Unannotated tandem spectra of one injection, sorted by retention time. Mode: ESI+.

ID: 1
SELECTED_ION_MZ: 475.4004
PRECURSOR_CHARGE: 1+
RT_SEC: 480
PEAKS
    x=153.0034 y=139
    x=155.0189 y=213
    x=171.0141 y=1000
    x=207.0998 y=59
    x=221.1031 y=64
    x=223.1169 y=184
    x=239.1127 y=362
    x=391.3057 y=266
    x=407.3037 y=43
    x=475.4000 y=585

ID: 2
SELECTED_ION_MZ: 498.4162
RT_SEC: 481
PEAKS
    x=153.0035 y=180
    x=155.0192 y=172
    x=171.0141 y=1000
    x=194.0302 y=47
    x=221.1024 y=76
    x=223.1181 y=194
    x=239.1130 y=472
    x=391.3060 y=359
    x=457.3889 y=56
    x=475.4000 y=799

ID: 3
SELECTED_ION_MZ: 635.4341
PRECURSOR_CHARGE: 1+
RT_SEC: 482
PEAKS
    x=131.1067 y=61
    x=163.0727 y=232
    x=177.0884 y=1000
    x=179.1041 y=299
    x=193.1197 y=335
    x=207.0990 y=425
    x=209.1145 y=97
    x=223.1303 y=843
    x=239.1250 y=170
    x=253.1408 y=388

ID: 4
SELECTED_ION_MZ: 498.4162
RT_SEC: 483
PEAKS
    x=153.0034 y=182
    x=155.0191 y=178
    x=171.0140 y=1000
    x=221.1023 y=82
    x=223.1181 y=201
    x=239.1129 y=496
    x=333.1512 y=55
    x=391.3059 y=371
    x=457.3891 y=55
    x=475.4000 y=915

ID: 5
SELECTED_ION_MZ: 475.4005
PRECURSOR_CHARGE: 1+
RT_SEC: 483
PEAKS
    x=149.0231 y=44
    x=153.0035 y=153
    x=155.0192 y=122
    x=171.0141 y=1000
    x=177.0889 y=51
    x=221.1027 y=47
    x=223.1188 y=158
    x=239.1128 y=350
    x=391.3062 y=243
    x=475.4001 y=567

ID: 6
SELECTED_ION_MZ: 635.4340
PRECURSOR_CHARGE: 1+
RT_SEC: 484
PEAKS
    x=131.1065 y=62
    x=163.0728 y=246
    x=177.0884 y=1000
    x=179.1040 y=324
    x=193.1198 y=355
    x=207.0991 y=466
    x=209.1147 y=103
    x=223.1302 y=869
    x=239.1253 y=164
    x=253.1410 y=375

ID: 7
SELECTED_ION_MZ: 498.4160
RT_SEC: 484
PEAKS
    x=153.0035 y=182
    x=155.0191 y=168
    x=171.0141 y=1000
    x=194.0302 y=55
    x=221.1023 y=74
    x=223.1181 y=187
    x=239.1130 y=469
    x=391.3060 y=367
    x=457.3889 y=53
    x=475.4001 y=829

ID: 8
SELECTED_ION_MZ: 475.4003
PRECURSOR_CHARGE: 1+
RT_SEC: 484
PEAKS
    x=153.0037 y=183
    x=155.0192 y=163
    x=171.0141 y=1000
    x=177.0890 y=42
    x=221.1032 y=85
    x=223.1169 y=144
    x=239.1127 y=444
    x=391.3055 y=265
    x=457.3920 y=73
    x=475.4007 y=635

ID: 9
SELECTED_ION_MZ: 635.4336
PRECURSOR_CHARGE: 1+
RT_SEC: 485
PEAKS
    x=163.0729 y=227
    x=177.0885 y=1000
    x=179.1040 y=277
    x=193.1198 y=342
    x=207.0991 y=465
    x=209.1149 y=87
    x=223.1304 y=866
    x=239.1253 y=192
    x=253.1409 y=327
    x=369.2257 y=57

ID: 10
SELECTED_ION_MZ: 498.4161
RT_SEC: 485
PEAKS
    x=153.0034 y=184
    x=155.0191 y=182
    x=171.0140 y=1000
    x=194.0301 y=49
    x=221.1024 y=79
    x=223.1181 y=193
    x=239.1130 y=455
    x=391.3059 y=352
    x=457.3886 y=51
    x=475.4000 y=806

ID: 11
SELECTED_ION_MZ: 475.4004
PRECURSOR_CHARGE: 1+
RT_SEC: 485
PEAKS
    x=57.0707 y=130
    x=153.0035 y=153
    x=155.0188 y=172
    x=163.0722 y=108
    x=171.0142 y=1000
    x=177.0881 y=77
    x=223.1166 y=121
    x=239.1112 y=360
    x=391.3061 y=253
    x=475.4002 y=562

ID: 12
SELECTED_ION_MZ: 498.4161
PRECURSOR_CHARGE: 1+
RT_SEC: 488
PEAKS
    x=153.0035 y=173
    x=155.0192 y=194
    x=171.0141 y=1000
    x=194.0301 y=47
    x=221.1025 y=65
    x=223.1182 y=138
    x=239.1131 y=347
    x=391.3059 y=218
    x=475.4001 y=392

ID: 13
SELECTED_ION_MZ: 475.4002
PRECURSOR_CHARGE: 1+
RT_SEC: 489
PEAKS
    x=153.0031 y=194
    x=155.0188 y=156
    x=171.0141 y=1000
    x=177.0890 y=111
    x=194.1155 y=104
    x=209.1149 y=164
    x=223.1152 y=158
    x=239.1105 y=328
    x=391.3061 y=308
    x=475.4000 y=577

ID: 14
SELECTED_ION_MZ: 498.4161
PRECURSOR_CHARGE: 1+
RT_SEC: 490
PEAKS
    x=153.0035 y=162
    x=155.0191 y=184
    x=171.0141 y=1000
    x=194.0302 y=49
    x=221.1024 y=68
    x=223.1181 y=147
    x=239.1130 y=333
    x=391.3059 y=213
    x=475.4002 y=332

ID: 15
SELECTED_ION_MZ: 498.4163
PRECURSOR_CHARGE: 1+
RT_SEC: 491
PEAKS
    x=153.0035 y=174
    x=155.0192 y=172
    x=171.0141 y=1000
    x=194.0303 y=51
    x=221.1027 y=59
    x=223.1181 y=129
    x=239.1131 y=332
    x=391.3060 y=212
    x=475.4002 y=321

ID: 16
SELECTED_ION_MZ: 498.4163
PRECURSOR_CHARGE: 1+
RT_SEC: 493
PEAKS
    x=153.0035 y=178
    x=155.0191 y=175
    x=171.0141 y=1000
    x=194.0302 y=53
    x=221.1024 y=57
    x=223.1182 y=139
    x=239.1130 y=340
    x=391.3059 y=205
    x=475.4001 y=324

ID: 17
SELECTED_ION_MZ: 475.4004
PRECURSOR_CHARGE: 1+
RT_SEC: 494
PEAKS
    x=153.0034 y=181
    x=155.0191 y=172
    x=171.0141 y=1000
    x=177.0891 y=119
    x=194.0304 y=84
    x=209.1143 y=77
    x=223.1141 y=114
    x=239.1103 y=282
    x=391.3068 y=293
    x=475.4002 y=585

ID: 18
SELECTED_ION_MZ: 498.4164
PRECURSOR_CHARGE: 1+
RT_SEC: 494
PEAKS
    x=137.0086 y=32
    x=153.0035 y=184
    x=155.0192 y=187
    x=171.0141 y=1000
    x=194.0302 y=50
    x=221.1025 y=58
    x=223.1182 y=135
    x=239.1131 y=323
    x=391.3060 y=204
    x=475.4002 y=338

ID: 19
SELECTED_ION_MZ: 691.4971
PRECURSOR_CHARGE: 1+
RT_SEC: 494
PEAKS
    x=131.1067 y=47
    x=177.0885 y=1000
    x=193.1198 y=655
    x=207.0991 y=281
    x=223.1303 y=884
    x=239.1617 y=44
    x=253.1408 y=339
    x=265.1774 y=62
    x=269.1721 y=165
    x=295.1880 y=172

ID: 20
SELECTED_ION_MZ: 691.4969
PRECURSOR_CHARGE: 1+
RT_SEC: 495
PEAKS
    x=131.1069 y=47
    x=177.0885 y=1000
    x=193.1198 y=660
    x=207.0990 y=304
    x=223.1303 y=840
    x=239.1616 y=44
    x=253.1408 y=297
    x=265.1771 y=56
    x=269.1721 y=138
    x=295.1880 y=181

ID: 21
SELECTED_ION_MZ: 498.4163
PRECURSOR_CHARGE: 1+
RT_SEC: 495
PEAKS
    x=137.0084 y=35
    x=153.0035 y=183
    x=155.0191 y=183
    x=171.0141 y=1000
    x=194.0301 y=47
    x=221.1025 y=62
    x=223.1182 y=136
    x=239.1131 y=330
    x=391.3059 y=210
    x=475.4001 y=333

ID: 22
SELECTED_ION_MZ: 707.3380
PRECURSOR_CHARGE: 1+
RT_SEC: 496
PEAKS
    x=135.1170 y=41
    x=177.0883 y=35
    x=219.8990 y=38
    x=257.2263 y=159
    x=259.2420 y=129
    x=405.3006 y=43
    x=522.1501 y=37
    x=621.2329 y=39
    x=673.8712 y=44
    x=707.3380 y=1000

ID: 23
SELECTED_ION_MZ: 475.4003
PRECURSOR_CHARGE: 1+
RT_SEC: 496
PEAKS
    x=153.0040 y=178
    x=155.0190 y=201
    x=171.0141 y=1000
    x=177.0885 y=362
    x=209.1148 y=296
    x=223.1303 y=207
    x=239.1133 y=335
    x=239.1257 y=242
    x=391.3054 y=248
    x=475.4006 y=679

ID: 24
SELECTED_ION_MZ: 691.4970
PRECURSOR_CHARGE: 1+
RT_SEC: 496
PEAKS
    x=131.1069 y=45
    x=177.0885 y=1000
    x=193.1198 y=688
    x=207.0991 y=302
    x=223.1303 y=864
    x=239.1615 y=39
    x=253.1408 y=251
    x=265.1774 y=64
    x=269.1722 y=122
    x=295.1880 y=206

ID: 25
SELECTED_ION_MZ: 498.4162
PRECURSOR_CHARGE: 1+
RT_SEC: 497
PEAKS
    x=137.0085 y=30
    x=153.0035 y=193
    x=155.0192 y=184
    x=171.0141 y=1000
    x=194.0302 y=51
    x=221.1025 y=66
    x=223.1182 y=136
    x=239.1131 y=345
    x=391.3060 y=203
    x=475.4001 y=336

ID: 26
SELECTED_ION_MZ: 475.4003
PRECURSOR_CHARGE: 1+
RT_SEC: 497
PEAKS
    x=153.0031 y=187
    x=155.0183 y=147
    x=171.0142 y=1000
    x=177.0887 y=314
    x=193.1199 y=154
    x=209.1147 y=317
    x=239.1130 y=255
    x=239.1263 y=150
    x=391.3058 y=282
    x=475.4012 y=601

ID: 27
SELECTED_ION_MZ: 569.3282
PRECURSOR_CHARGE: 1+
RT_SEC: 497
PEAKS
    x=177.0885 y=105
    x=193.1198 y=76
    x=337.2348 y=53
    x=423.2328 y=1000
    x=509.3064 y=88
    x=569.3269 y=745

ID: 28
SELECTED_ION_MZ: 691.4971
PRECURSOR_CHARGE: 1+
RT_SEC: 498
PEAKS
    x=131.1069 y=56
    x=177.0885 y=1000
    x=193.1199 y=703
    x=207.0991 y=303
    x=223.1304 y=843
    x=239.1624 y=43
    x=253.1409 y=199
    x=265.1774 y=51
    x=269.1721 y=78
    x=295.1880 y=229

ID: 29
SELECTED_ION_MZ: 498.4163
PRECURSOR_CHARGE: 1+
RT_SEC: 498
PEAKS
    x=153.0035 y=195
    x=155.0191 y=192
    x=171.0141 y=1000
    x=193.1197 y=33
    x=194.0301 y=53
    x=221.1025 y=68
    x=223.1181 y=142
    x=239.1130 y=352
    x=391.3059 y=223
    x=475.4001 y=338

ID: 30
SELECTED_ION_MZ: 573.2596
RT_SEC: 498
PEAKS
    x=131.1068 y=26
    x=177.0885 y=786
    x=193.1199 y=386
    x=207.0991 y=223
    x=223.1304 y=494
    x=253.1409 y=108
    x=265.1776 y=24
    x=269.1721 y=43
    x=295.1881 y=140
    x=573.2598 y=1000

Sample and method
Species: Juniperus communis
Instrument: Orbitrap Fusion
Sample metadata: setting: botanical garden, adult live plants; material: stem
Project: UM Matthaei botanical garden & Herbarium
